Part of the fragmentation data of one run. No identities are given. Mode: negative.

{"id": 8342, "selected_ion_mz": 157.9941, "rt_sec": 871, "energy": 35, "peak_list": [[59.0135, 100.0], [59.7961, 1.8], [60.0168, 30.9], [81.0542, 2.0], [112.2881, 1.8], [121.5730, 2.0]]}

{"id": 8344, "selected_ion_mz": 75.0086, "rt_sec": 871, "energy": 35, "peak_list": [[51.9001, 48.4], [53.6039, 49.8], [65.2357, 44.5], [75.0084, 100.0]]}

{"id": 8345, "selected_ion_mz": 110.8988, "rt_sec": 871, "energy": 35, "peak_list": [[55.3878, 100.0], [62.7026, 99.8], [64.6603, 94.5], [66.6622, 94.4], [66.8808, 99.5], [69.6604, 96.5], [70.5289, 93.6], [73.1351, 96.5], [81.0213, 90.0]]}

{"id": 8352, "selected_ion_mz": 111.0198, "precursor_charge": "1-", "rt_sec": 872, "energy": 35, "peak_list": [[51.3700, 42.1], [61.7978, 39.9], [62.1873, 39.2], [66.2389, 41.4], [68.8129, 41.2], [75.9105, 37.3], [79.7589, 42.9], [99.8789, 41.5], [111.0195, 100.0]]}

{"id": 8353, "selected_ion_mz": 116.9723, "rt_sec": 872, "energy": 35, "peak_list": [[55.2693, 31.1], [59.0134, 100.0], [60.4723, 33.1], [62.5077, 35.8], [73.0290, 64.8], [99.4495, 33.3], [99.9252, 54.5]]}

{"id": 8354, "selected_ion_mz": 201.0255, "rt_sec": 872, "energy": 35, "peak_list": [[52.2732, 6.5], [53.3420, 6.1], [55.8481, 6.8], [59.0135, 100.0], [62.9287, 6.3], [67.7290, 8.0], [67.8328, 7.9], [77.7790, 7.6], [137.2234, 6.7], [137.4759, 6.6], [178.9943, 6.7]]}

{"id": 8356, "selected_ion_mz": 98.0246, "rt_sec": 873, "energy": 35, "peak_list": [[50.9173, 77.8], [55.9162, 76.6], [57.9301, 81.8], [92.9073, 100.0]]}

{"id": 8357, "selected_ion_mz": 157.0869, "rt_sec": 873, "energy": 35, "peak_list": [[59.0135, 100.0]]}

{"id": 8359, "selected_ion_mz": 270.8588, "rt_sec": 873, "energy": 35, "peak_list": [[53.5899, 77.8], [54.1607, 76.0], [55.3993, 75.8], [56.6792, 78.9], [60.0294, 82.7], [62.5177, 84.9], [68.3790, 89.7], [72.1834, 76.3], [76.4429, 94.0], [76.9432, 84.6], [98.4764, 89.7], [99.2789, 82.0], [108.8109, 80.2], [116.9720, 100.0]]}

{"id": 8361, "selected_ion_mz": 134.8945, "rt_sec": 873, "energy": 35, "peak_list": [[59.0133, 63.6], [81.9367, 35.8], [106.0197, 43.0], [107.0361, 50.2], [113.1188, 47.6], [134.8940, 100.0]]}

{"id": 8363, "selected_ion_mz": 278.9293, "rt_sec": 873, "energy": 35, "peak_list": [[51.0795, 15.6], [59.0135, 100.0], [60.9685, 18.4], [68.9183, 16.4], [93.9811, 17.6], [128.8992, 15.5], [137.9536, 16.1], [141.0163, 29.1], [149.9985, 19.6], [163.2117, 18.3], [186.8923, 18.3], [207.2624, 22.5], [207.8260, 18.9], [251.0520, 18.5]]}

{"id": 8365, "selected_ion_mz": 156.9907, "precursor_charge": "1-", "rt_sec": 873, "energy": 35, "peak_list": [[59.0135, 100.0]]}

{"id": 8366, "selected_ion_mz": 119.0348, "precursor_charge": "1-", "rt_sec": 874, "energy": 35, "peak_list": [[59.0135, 100.0]]}

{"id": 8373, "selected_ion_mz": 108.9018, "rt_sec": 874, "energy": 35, "peak_list": [[55.3482, 87.6], [65.4376, 90.0], [69.3068, 92.3], [101.5865, 100.0]]}

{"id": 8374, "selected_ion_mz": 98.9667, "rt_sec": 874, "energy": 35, "peak_list": [[51.9037, 18.6], [59.0133, 32.0], [60.9928, 100.0], [62.0111, 20.4], [65.9900, 22.9], [85.9349, 21.8], [96.0659, 20.2]]}

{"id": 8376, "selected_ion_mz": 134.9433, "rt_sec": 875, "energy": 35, "peak_list": [[56.0047, 29.9], [59.0134, 100.0], [99.9253, 42.0]]}

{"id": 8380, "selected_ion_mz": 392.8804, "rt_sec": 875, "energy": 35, "peak_list": [[59.0136, 100.0], [149.9862, 26.5], [149.9987, 28.1], [150.0049, 25.6], [156.9897, 32.4], [158.9870, 26.2], [179.2271, 20.3], [307.3669, 22.6], [368.4390, 22.5], [387.6605, 23.4]]}

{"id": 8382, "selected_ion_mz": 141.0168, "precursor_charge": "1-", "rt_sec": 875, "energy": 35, "peak_list": [[59.0135, 100.0], [68.1740, 1.0]]}

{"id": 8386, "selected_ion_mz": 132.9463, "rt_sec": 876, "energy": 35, "peak_list": [[55.6236, 16.5], [56.2071, 17.9], [59.0135, 100.0], [68.7548, 19.8], [75.3141, 16.1], [77.3541, 19.4], [77.6347, 16.8], [122.9066, 18.0]]}

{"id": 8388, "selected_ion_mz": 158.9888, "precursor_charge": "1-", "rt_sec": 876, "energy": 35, "peak_list": [[59.0135, 100.0], [60.0167, 4.3], [61.0176, 4.2], [72.9716, 1.7]]}

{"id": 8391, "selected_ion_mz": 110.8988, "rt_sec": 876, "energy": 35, "peak_list": [[50.7888, 92.6], [58.8405, 95.0], [58.9226, 92.4], [60.3338, 93.3], [62.8503, 91.2], [65.5684, 100.0], [95.6878, 95.5]]}

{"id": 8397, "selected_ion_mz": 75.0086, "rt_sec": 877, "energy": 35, "peak_list": [[53.7472, 46.8], [56.2679, 44.0], [57.0896, 49.0], [59.7708, 44.3], [64.1444, 45.3], [64.3986, 47.3], [72.7560, 46.3], [75.0084, 100.0]]}

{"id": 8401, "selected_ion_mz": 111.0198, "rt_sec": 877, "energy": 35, "peak_list": [[50.3681, 31.7], [52.3038, 30.0], [56.0603, 34.7], [57.8089, 29.2], [63.6802, 31.9], [79.5879, 36.5], [92.6933, 32.4], [105.5216, 32.9], [108.7828, 36.2], [111.0194, 100.0]]}

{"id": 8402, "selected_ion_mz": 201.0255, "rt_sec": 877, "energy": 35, "peak_list": [[50.5159, 7.1], [51.0518, 7.1], [59.0135, 100.0], [80.4203, 8.2], [98.7485, 7.0], [132.3106, 9.3], [173.5549, 27.5]]}

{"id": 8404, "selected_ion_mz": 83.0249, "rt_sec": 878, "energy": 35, "peak_list": [[51.4702, 46.8], [83.0246, 100.0]]}

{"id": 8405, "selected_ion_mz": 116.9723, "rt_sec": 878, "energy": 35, "peak_list": [[50.4961, 34.1], [51.1174, 36.5], [52.2303, 34.9], [56.8856, 34.0], [59.0133, 100.0], [61.7353, 43.2], [73.0289, 50.4], [80.5425, 32.4], [84.7690, 36.0], [85.8632, 29.5]]}

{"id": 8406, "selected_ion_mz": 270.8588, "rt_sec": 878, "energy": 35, "peak_list": [[59.0134, 100.0], [69.0082, 81.0], [165.8555, 59.5], [248.1570, 54.5], [263.8451, 60.3]]}

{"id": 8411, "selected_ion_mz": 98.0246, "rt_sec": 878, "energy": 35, "peak_list": [[52.1504, 86.8], [70.7867, 83.2], [88.4162, 84.4], [89.7215, 86.2], [93.0416, 84.3], [96.2985, 100.0]]}

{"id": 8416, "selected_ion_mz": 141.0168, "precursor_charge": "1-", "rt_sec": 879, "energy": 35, "peak_list": [[59.0135, 100.0], [78.9184, 1.4]]}

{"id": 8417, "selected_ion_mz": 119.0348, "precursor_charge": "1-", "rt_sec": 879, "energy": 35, "peak_list": [[59.0135, 100.0]]}

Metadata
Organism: Vibrio cholerae
MS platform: Thermo Fusion Orbitrap
Study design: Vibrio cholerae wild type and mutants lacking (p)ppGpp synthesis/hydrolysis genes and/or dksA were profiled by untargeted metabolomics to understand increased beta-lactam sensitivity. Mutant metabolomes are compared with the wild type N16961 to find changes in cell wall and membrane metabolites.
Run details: method: hilic neg; material: bacterial cells; strain: N16961 background; factor: mutanat; sample source: Bacterial origin
Data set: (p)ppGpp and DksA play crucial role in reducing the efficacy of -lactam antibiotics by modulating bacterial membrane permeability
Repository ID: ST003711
